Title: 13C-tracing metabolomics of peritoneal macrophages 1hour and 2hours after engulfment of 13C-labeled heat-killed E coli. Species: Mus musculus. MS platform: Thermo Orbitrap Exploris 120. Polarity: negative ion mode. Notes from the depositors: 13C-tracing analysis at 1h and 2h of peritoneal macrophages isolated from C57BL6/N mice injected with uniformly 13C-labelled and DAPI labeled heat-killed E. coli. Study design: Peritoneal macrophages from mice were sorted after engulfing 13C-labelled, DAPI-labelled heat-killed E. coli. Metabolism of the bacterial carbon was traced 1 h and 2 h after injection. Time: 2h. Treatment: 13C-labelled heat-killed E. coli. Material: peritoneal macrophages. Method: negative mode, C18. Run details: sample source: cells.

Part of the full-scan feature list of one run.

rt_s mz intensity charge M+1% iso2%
263 93.021 1.2e5 - - -
264 159.894 4.7e5 - - -
264 126.965 4.4e5 - - -
264 94.981 1.6e5 - - -
264 98.025 6.3e4 - - -
264 195.906 3.8e5 - - -
264 93.021 1.2e5 - - -
264 96.960 8.2e4 - - -
264 89.024 1.1e5 - - -
265 120.032 3.1e5 - - -
265 204.971 5.9e4 - - -
265 160.893 5.0e5 - - -
265 159.894 4.7e5 - - -
265 158.893 2.8e5 - - -
265 96.970 1.3e5 - - -
266 80.917 4.0e5 - - -
266 114.934 1.6e5 - - -
266 98.025 6.8e4 - - -
266 83.025 3.4e5 - - -
266 68.014 1.8e5 - - -
266 75.009 9.4e4 - - -
266 159.894 4.7e5 - - -
266 78.919 3.7e5 - - -
266 161.894 3.0e5 - - -
266 121.030 6.5e4 - - -
267 109.041 8.2e4 - - -
268 96.970 1.2e5 - - -
268 141.017 4.1e5 - - -
268 80.917 3.9e5 - - -
268 109.041 6.3e4 - - -
269 126.965 4.7e5 - - -
269 114.934 1.6e5 - - -
269 136.892 3.2e5 - - -
269 161.022 9.0e4 - - -
269 160.893 5.1e5 - - -
269 78.919 3.8e5 - - -
269 83.025 2.7e5 - - -
270 156.895 4.1e5 - - -
270 159.894 4.6e5 - - -
270 83.025 3.0e5 - - -
